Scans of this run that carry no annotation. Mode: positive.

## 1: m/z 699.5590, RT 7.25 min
strong (>30%): 133.0854 177.1120 285.2773 329.3071
medium (5-30%): 221.1387 309.1863 503.3116 265.1640 697.4028 655.4943

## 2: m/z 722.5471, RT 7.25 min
strong (>30%): 719.5651 718.5610 691.4412 712.4626 283.2638 525.3169 337.1106 701.5337 327.7621 131.0449

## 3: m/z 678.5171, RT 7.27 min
strong (>30%): 674.5280 675.5370 365.1393 337.1065 676.5444 311.2952 657.5145 169.0728 200.1385 221.1371

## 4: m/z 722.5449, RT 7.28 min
strong (>30%): 243.1475 720.9899 156.1037 720.5533 133.0890 413.2536 720.4686 349.2235 362.1667 381.0444

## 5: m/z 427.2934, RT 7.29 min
strong (>30%): 347.3149 151.0960
medium (5-30%): 348.3195 133.0848 285.2793 227.1782 313.2693 197.2305 152.0996 389.3033

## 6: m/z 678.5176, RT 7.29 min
strong (>30%): 311.2964 337.1065 365.1319 674.5295 283.2633 676.9459 284.2657 317.2122 675.5392 102.0706

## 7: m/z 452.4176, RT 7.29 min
strong (>30%): 370.3019 369.2980 239.1483
medium (5-30%): 449.2465 253.1592 123.0811 215.1790 450.2462 342.7115 240.1442

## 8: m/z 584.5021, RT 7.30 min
strong (>30%): 567.4464 568.4498
medium (5-30%): 371.2272 177.1117 133.0865 569.4470 283.2628 285.2774 329.3040 372.2287

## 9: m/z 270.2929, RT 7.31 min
strong (>30%): 178.0759 229.2126 252.1289 220.0739 112.1185 130.9766 156.9917 158.1563 251.1638 232.0784

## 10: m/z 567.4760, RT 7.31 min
strong (>30%): 133.0858 285.2762 265.1658 371.2285 177.1130 221.1331 283.2657
medium (5-30%): 241.2503 329.3056 197.2246

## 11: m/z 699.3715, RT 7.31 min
strong (>30%): 177.0913 377.1958 105.0332
medium (5-30%): 577.3004 337.1013 178.0939 378.1987 123.0449 505.2459
weak (<5%): 310.3064

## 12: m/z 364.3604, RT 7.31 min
strong (>30%): 232.0763 250.0856 203.0724 204.0798 251.0894
medium (5-30%): 233.0785 176.0632 177.0683 205.0822 178.0762

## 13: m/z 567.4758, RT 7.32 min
strong (>30%): 133.0857 177.1120 285.2744 221.1389 371.2284 283.2630 329.3053
medium (5-30%): 291.2159 284.2654 385.3131

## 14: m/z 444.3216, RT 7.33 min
strong (>30%): 347.3163
medium (5-30%): 151.0983 348.3199 133.0834 296.2962 384.1937 442.3180 379.1759 444.3242 428.3181

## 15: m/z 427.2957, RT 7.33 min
strong (>30%): 384.1931 427.3016 385.1976
medium (5-30%): 347.3163 386.2005 272.0658 151.0972 402.2062
weak (<5%): 151.1458 274.1053

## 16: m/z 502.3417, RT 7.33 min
strong (>30%): 141.1136
medium (5-30%): 112.0867 337.1945 177.0887 140.9149 115.9613 140.0525 415.1694 342.7628 121.0952

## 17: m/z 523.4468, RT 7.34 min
strong (>30%): 521.2137 133.0858 177.1124 327.2000 285.2793 221.1387
medium (5-30%): 283.2625 141.1599 241.2483 329.3041

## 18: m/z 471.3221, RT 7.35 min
strong (>30%): 391.3415 195.1211
medium (5-30%): 392.3439 196.1286 469.3125 177.1122 471.3236 393.3473 141.1612 133.0851

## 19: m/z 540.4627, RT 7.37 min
strong (>30%): 523.4201
medium (5-30%): 283.2622 133.0846 524.4243 367.3152 285.2783 327.1968 413.3240 525.4378 177.1111

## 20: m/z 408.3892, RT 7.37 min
strong (>30%): 391.3418 195.1225
medium (5-30%): 133.0857 392.3431 251.0469 177.1112 393.3492 196.1259 285.2732 252.0468

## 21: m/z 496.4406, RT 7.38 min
strong (>30%): 479.3930 413.3214 283.1739
medium (5-30%): 414.3274 480.3987 283.2599 177.0899 177.1113 133.0850 285.2764

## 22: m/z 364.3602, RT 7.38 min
strong (>30%): 151.0962 347.3168
medium (5-30%): 133.0856 348.3178 152.0984 134.0900 197.2264 285.2787 141.1664 234.1726

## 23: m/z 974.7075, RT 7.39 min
strong (>30%): 283.2635 515.2635
medium (5-30%): 284.2635 493.2757 957.6326 971.7756 413.3233 479.2864 193.1012 410.2720

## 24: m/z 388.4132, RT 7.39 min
strong (>30%): 195.1229 133.0858
medium (5-30%): 251.0454 177.1127 91.0544 137.1292 149.0261 141.1620 107.0675 196.1243

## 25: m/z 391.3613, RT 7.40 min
strong (>30%): 195.1248 251.0477 177.1118 133.0863
medium (5-30%): 295.2581 151.0961 252.0487 389.3984 285.2757 388.3917

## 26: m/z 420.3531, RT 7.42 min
strong (>30%): 171.1381
medium (5-30%): 339.2905 172.1399 316.3026 418.3392 219.1311 159.1212 401.2197 239.1641 417.3114

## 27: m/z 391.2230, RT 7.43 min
strong (>30%): 251.0464
medium (5-30%): 252.0485 149.0249 195.1177 295.2592 95.0509 233.0348 388.3969 152.0617 350.2959

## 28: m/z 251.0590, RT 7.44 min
strong (>30%): 233.0352 175.0133 151.1433 210.1429 164.9979 151.0529 249.1472 139.0425 153.0678 215.0224

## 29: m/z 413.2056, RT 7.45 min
strong (>30%): 273.0290 177.0902
medium (5-30%): 295.2607 411.3109 130.0839 274.0294 396.3565 282.2825 411.3621 127.1506

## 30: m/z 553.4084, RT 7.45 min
strong (>30%): 309.2779 544.8638 310.2824
medium (5-30%): 547.8531 547.3455 545.3752 354.3133 551.3937 331.1614 545.1195

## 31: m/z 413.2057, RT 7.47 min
strong (>30%): 273.0268
medium (5-30%): 411.3622 295.2598 274.0303 291.0379 107.0696 173.1301 177.0842 343.1349 95.0838

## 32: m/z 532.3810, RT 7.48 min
strong (>30%): 435.3678 309.2793 452.3919
medium (5-30%): 310.2853 436.3697 525.3334 141.1118 265.2494 525.8306 239.1496

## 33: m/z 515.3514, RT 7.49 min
strong (>30%): 435.3692 177.0901 239.1479
medium (5-30%): 436.3704 133.0862 178.0972 377.1977 285.2815 309.2810 329.3063

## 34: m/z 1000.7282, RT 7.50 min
strong (>30%): 309.2789 559.2942
medium (5-30%): 310.2841 560.2905 457.3557 459.3547 614.4182 134.0917 441.2188 998.4562

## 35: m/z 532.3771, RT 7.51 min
strong (>30%): 435.3667
medium (5-30%): 452.3933 309.2787 436.3706 453.3962 141.1131 133.0839 310.2818 265.2501 177.1097

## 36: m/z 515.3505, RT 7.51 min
strong (>30%): 435.3696 177.0903
medium (5-30%): 239.1472 105.0340 178.0945 177.1123 436.3712 285.2835 309.2798 123.0436

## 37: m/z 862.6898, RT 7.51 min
strong (>30%): 847.6072 845.6157 846.6324 181.9803 414.8273 449.7961 279.1979 471.3243 155.0225 240.2385

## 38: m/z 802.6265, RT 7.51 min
strong (>30%): 283.2618 413.1830
medium (5-30%): 284.2654 251.0466 785.5615 800.0568 414.1844 786.5618 800.5667 392.2054

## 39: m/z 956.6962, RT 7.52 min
strong (>30%): 309.2783
medium (5-30%): 559.2906 310.2822 135.0806 237.1520 939.6390 560.2888 941.6378 679.3575 485.2814

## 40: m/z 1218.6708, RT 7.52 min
strong (>30%): 559.2827 695.3636 841.4172 603.3057 799.3934 111.0465 201.1124 599.2825 641.3248 1096.5962

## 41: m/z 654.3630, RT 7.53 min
strong (>30%): 637.3034 337.0240 638.3100
medium (5-30%): 393.0856 337.1029 639.3136 581.2422 213.1771
weak (<5%): 617.8774 249.0352

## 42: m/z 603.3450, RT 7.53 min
strong (>30%): 441.3153 483.3632 265.1065 442.3248 601.4003 191.1062 239.0855 142.9389 455.3394 484.3679

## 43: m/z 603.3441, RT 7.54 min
strong (>30%): 441.3200 524.4492 442.3237 287.1468 435.3054 391.2789 331.1376 483.3638
medium (5-30%): 151.0333 239.0905

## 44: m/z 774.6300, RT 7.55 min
strong (>30%): 757.5726 758.5713 133.0851
medium (5-30%): 177.1094 678.4791 769.0140 219.1281 135.0811 299.2986 224.1480

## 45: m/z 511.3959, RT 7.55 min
strong (>30%): 309.2786
medium (5-30%): 503.3604 502.8566 493.4137 310.2801 504.3557 133.0854 505.3372 435.3642 151.0822

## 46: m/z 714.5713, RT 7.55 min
strong (>30%): 283.2626 177.0909
medium (5-30%): 284.2672 697.5034 711.5026 133.0857 377.1968 337.1033 702.9912 178.0992

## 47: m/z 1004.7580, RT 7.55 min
strong (>30%): 603.3139 309.2783
medium (5-30%): 604.3189 483.3719 605.3184 501.3768 310.2820 987.6583 502.3848 133.0828

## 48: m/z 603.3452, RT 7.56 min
strong (>30%): 523.4188 601.3877 483.3671 455.3340 331.1394
medium (5-30%): 441.3171 456.3443 265.1053 165.0948 117.0936

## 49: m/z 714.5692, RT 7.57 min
strong (>30%): 283.2616 711.5051 712.0035 177.0921 221.1369 697.5058 133.0864 702.9915
medium (5-30%): 377.1964 284.2654

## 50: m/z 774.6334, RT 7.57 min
strong (>30%): 337.1176 772.5100 677.4760 441.2934 265.1409 758.5641 374.9060 619.8701 764.5103 155.0941

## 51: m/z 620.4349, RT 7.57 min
strong (>30%): 540.4457 523.4214 541.4496 545.4023
medium (5-30%): 524.4252 542.4487 329.3089 618.2790 525.4290
weak (<5%): 144.0760

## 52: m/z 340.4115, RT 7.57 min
strong (>30%): 163.0754 105.0329
medium (5-30%): 338.1071 242.1928 338.3708 170.1086 181.1978 297.1334 126.1414 155.0743

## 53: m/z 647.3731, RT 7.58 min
strong (>30%): 527.3927
medium (5-30%): 528.3942 239.0856 142.9373 265.1033 309.1898 568.4692 283.1127 309.1292 567.4443

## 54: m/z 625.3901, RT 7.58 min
strong (>30%): 545.4023 546.4048
medium (5-30%): 283.2619 547.4042 609.4523
weak (<5%): 133.0843 542.4598

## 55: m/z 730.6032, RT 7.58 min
strong (>30%): 633.4559 634.4564
medium (5-30%): 713.5410 615.4413 635.4659 337.1064 714.5502 695.4738 716.4904 629.4921

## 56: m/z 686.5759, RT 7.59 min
strong (>30%): 589.4274 590.4329 669.5115
medium (5-30%): 571.4171 670.5188 133.0893 591.4303 177.1111 680.9730 459.2791

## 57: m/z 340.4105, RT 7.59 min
strong (>30%): 163.0725 105.0322 338.1067 241.1327 113.0931 181.1577
medium (5-30%): 96.0907 296.6812 129.0970 265.0988

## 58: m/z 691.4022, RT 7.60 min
strong (>30%): 571.4180 572.4198
medium (5-30%): 689.4925 680.9780 590.4261 573.4170 681.4744 687.5406 239.0881 688.5423

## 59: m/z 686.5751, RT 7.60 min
strong (>30%): 589.4274 590.4326
medium (5-30%): 669.5142 571.4169 681.4802 591.4349 299.2957 605.4017 133.0835 606.4125

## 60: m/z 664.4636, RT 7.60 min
strong (>30%): 584.4731
medium (5-30%): 585.4752 589.4288 567.4485 658.9650 586.4724 661.4891 568.4470
weak (<5%): 496.3691 659.4637

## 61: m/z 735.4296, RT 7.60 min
strong (>30%): 615.4448 616.4497
medium (5-30%): 634.4565 635.4581 633.4545 309.2800 617.4423 237.0710 195.0583 283.1170

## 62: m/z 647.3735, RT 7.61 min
strong (>30%): 567.4454 177.1107 645.4643 142.9409 528.3871 527.3954 643.5252 644.5202 637.4492 239.0894

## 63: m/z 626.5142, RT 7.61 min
strong (>30%): 545.4012 283.2632
medium (5-30%): 609.4581 546.4059 177.1112 284.2642 547.3982 611.4567 623.9459 525.4214

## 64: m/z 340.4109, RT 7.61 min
strong (>30%): 105.0319 163.0748 321.3195 322.3162
medium (5-30%): 294.7463 295.3029 303.3019 157.9896 158.1246 171.0149

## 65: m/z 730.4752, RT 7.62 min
strong (>30%): 633.4551 634.4563
medium (5-30%): 635.4587
weak (<5%): 615.4464

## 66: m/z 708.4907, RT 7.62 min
strong (>30%): 628.5010 629.5047
medium (5-30%): 611.4728 633.4551 630.5001 365.1319 705.4303
weak (<5%): 612.4805 613.5106 653.8140

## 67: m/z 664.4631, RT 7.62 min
strong (>30%): 584.4713 589.4260 585.4764
medium (5-30%): 567.4466 658.9609 568.4520 659.4660 371.2246 661.4904 133.0852

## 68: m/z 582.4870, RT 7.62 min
strong (>30%): 283.2628 565.4306 284.2644
medium (5-30%): 566.4347 501.3697 567.4393 133.0880 221.1406 580.4218 211.2366

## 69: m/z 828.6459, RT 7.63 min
strong (>30%): 309.2783 310.2827
medium (5-30%): 825.4493 811.5757 173.1537 231.1960 705.4999 471.3370 115.1122 704.4984

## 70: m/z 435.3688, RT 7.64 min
strong (>30%): 399.3251 381.3152
medium (5-30%): 371.3303 417.3353 400.3288 353.3206 339.2845 418.3400 372.3321 382.3155

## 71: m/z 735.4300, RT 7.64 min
strong (>30%): 615.4463 635.4656 655.4982 634.4608 616.4501
medium (5-30%): 656.5024 239.0842 636.4637 733.4409 633.4491

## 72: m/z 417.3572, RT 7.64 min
strong (>30%): 399.3260 339.2856 381.3136 371.3322 400.3289 415.2941
medium (5-30%): 353.3219 340.2963 400.3669 95.0859

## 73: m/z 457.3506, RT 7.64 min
strong (>30%): 455.2793 361.3292 415.2898 151.0961 362.3365 455.3344 439.3104
medium (5-30%): 413.1868 425.3334 231.0528

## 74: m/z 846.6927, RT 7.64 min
strong (>30%): 173.1533 231.1960 766.5344
medium (5-30%): 115.1116 441.2204 339.2867 829.6148 457.3270 765.5290 289.2393

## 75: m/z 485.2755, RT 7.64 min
strong (>30%): 313.2744 213.1101 142.9389 405.3620 441.2252 469.3474
medium (5-30%): 329.1852 195.1271 438.7871 483.3372

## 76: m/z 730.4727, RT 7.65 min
strong (>30%): 633.4542 634.4556
medium (5-30%): 635.4622
weak (<5%): 111.0830 615.4510 337.1023 399.3282 487.3724 668.6242

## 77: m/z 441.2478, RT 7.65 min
strong (>30%): 400.2910 151.0964 188.1291 123.1141 361.3321 405.3939 315.1017 425.3238
medium (5-30%): 394.2731 177.1767

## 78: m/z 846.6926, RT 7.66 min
strong (>30%): 231.1948 173.1557 419.2463 765.5278 829.6271 347.2734 115.1129 441.2317 339.2849 589.4837

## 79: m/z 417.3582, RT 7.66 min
strong (>30%): 339.2869
medium (5-30%): 340.2889 107.0697 318.3000 399.3264 317.3074 353.3168 371.3324 117.0944 400.3292

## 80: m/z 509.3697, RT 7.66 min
strong (>30%): 493.4093 283.1736 494.4145 427.3390
medium (5-30%): 299.2950 428.3383 257.2531 133.0851 383.3128 467.7957

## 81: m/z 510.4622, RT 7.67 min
strong (>30%): 493.5655 494.5682
medium (5-30%): 283.2652 177.1684 133.1279 284.2676 221.2095 495.5732
weak (<5%): 265.2502 285.2685

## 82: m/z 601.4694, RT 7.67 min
strong (>30%): 598.6783 593.6201 599.6915 133.1283 593.1139 599.5958 595.5991 599.1396
medium (5-30%): 159.1516 177.1687

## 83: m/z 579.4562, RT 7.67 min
strong (>30%): 571.5961 571.0952 133.1277 574.0780 572.0980
medium (5-30%): 573.5771 577.5659 177.1763 459.4398 188.1615

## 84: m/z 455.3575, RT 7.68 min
strong (>30%): 413.3127 361.4441 231.1227 435.3457 294.2650 175.0636
medium (5-30%): 434.3434 414.3208 101.0868 109.1380

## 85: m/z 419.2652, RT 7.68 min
strong (>30%): 339.3940 195.1850 340.3987
medium (5-30%): 251.1262 133.1273 117.1057 405.4856 149.0703 171.1706 178.1421

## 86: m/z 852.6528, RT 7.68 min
strong (>30%): 419.3795 441.3625 757.7648 848.9403 760.8082 442.3737 339.3924 758.7629 509.5011 809.6432

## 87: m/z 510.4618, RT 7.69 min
strong (>30%): 493.5659 494.5700
medium (5-30%): 283.2636 177.1676 133.1279 284.2706 495.5739

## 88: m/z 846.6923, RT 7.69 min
strong (>30%): 173.2071 339.3938 829.8915 419.3767 347.3873 231.2675
medium (5-30%): 115.1515 291.3152 199.2285 340.3994

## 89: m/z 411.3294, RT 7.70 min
strong (>30%): 107.1052 111.1519 191.1613 131.1252 107.1219 109.1339 409.4099 91.0928 95.1179 159.1667

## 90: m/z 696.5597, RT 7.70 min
strong (>30%): 309.3771
medium (5-30%): 679.7056 310.3811 680.7068 351.3739 177.1478 277.3050 350.8038 133.1289 152.1954

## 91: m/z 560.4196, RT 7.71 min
strong (>30%): 557.9145 557.4130 558.4172 548.8995 549.4019
medium (5-30%): 551.3762 549.9034 558.9189 133.0854 552.3819

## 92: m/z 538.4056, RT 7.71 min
strong (>30%): 535.9039 535.4006 526.8870
medium (5-30%): 536.4047 527.3895 529.3678 527.8913 133.0850 530.3682 177.1106

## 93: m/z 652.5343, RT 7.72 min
strong (>30%): 309.2791 635.4659
medium (5-30%): 310.2820 636.4753 415.2345 479.2302 339.2804 644.7213 178.1176 296.7022

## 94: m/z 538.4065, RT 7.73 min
strong (>30%): 535.4008 535.9009 536.4032 527.3891 526.8877
medium (5-30%): 529.3665 527.8874 529.8652 133.0869 528.3912

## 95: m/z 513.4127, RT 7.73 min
strong (>30%): 504.8738 505.3774 507.3526
medium (5-30%): 505.8742 133.0849 177.0901 177.1112 392.7481 507.8493 377.2131

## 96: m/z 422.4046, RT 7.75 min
strong (>30%): 405.3564 195.1227 406.3623
medium (5-30%): 133.0843 251.0500 177.1115 339.2845 196.1239 107.0696 381.2020

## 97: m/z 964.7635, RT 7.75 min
strong (>30%): 961.6107 133.0859 523.3641 947.6904 962.7627 961.5705 313.3058 117.0902 221.1349 948.6812

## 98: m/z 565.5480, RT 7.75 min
strong (>30%): 265.2514 283.2629 309.2802
medium (5-30%): 266.2551 247.2419 547.5041 310.2826 284.2671 199.1684 135.1153

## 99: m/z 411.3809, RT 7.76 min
strong (>30%): 396.4155 251.0445 317.3041 141.0684 252.0516 371.2229 322.2185 368.3388 273.0245 129.0769

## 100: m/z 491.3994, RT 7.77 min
strong (>30%): 482.8622 483.3626 485.3412
medium (5-30%): 485.8415 133.0872 362.7204 483.8633 484.3701 371.2390 313.3177

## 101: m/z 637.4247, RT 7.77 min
strong (>30%): 175.1283 635.4363 634.4088 635.4042 307.1658 442.0125 635.3239 163.1491 244.1667 109.0640

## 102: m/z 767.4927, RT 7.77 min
strong (>30%): 496.2242 609.3235 437.2166 580.3221 625.3193 581.3278 211.0927 309.1299 610.3381 416.2332

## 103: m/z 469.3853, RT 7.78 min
strong (>30%): 460.8482 463.3255 461.3492
medium (5-30%): 463.8295 461.8476 351.2001 340.2050 276.1528 133.0868 348.7217

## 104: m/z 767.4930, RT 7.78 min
strong (>30%): 625.3149 580.3198 437.2153 609.3241 581.3257 309.1313 381.1461 227.2042 765.4444 211.0931

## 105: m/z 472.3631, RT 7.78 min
strong (>30%): 463.3249 461.3491 460.8482 463.8290 469.3594 461.8498
medium (5-30%): 340.2071 470.3657 351.2012 469.8615

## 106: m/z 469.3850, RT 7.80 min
strong (>30%): 460.8479 461.3492 463.3257
medium (5-30%): 133.0859 463.8286 461.8505 427.3184 351.2011 340.2107 464.3303

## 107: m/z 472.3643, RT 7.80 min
strong (>30%): 463.3249 463.8267 461.3503 460.8484 351.1996
medium (5-30%): 464.3321 461.8507 470.3657 469.3582 469.8617

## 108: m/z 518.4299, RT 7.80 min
strong (>30%): 245.1375 313.2756 227.1270 177.0899 483.3685
medium (5-30%): 178.0960 484.3647 314.2729 246.1420 105.0332

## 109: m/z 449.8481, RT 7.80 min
strong (>30%): 441.3118 441.8129 438.8336 439.3336 439.8381
medium (5-30%): 329.1860 442.3172 232.1320 133.0861 430.3264

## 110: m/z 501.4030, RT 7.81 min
strong (>30%): 313.2730 245.1381 483.3667 227.1266
medium (5-30%): 405.3605 314.2816 177.0886 228.1309 246.1405 484.3673

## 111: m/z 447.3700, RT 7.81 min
strong (>30%): 438.8342 441.3134 439.3367
medium (5-30%): 441.8145 439.8348 329.1840 445.3647 319.2016 326.7105 119.0842

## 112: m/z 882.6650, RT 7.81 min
strong (>30%): 878.6657 879.6661
medium (5-30%): 178.1121 880.3467 861.6427 880.6742 602.2617 145.1064 862.6459 249.0602

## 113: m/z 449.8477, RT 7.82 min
strong (>30%): 441.3135 441.8140 439.3357 438.8343
medium (5-30%): 329.1842 318.1936 447.3474 430.3264 442.8152 430.8233

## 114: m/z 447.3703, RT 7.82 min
strong (>30%): 438.8350 439.3355 441.3089 441.8138
medium (5-30%): 133.0850 318.2005 437.2322 232.1256 326.7075 329.1812

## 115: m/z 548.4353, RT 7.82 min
strong (>30%): 539.8971 102.0706 542.3641 539.4009 540.3970 414.7622
medium (5-30%): 540.8929 417.3305 466.4096 289.1110

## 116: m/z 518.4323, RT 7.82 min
strong (>30%): 483.3665 227.1279 177.0927 245.1385 313.2724 484.3699
medium (5-30%): 481.3521 105.0329 228.1331 377.1969

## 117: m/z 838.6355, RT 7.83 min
strong (>30%): 834.6420 835.6387
medium (5-30%): 203.1780 817.6102 836.6361 134.0917 524.3558 523.3614 497.3072 175.1081

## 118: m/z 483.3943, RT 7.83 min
strong (>30%): 227.1271 195.1199 171.1010 405.3518 189.1106 435.3632 480.3822 238.2274 239.2401 117.0902

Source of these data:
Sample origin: Homo sapiens
MS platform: maXis
Material: skin swab
Project: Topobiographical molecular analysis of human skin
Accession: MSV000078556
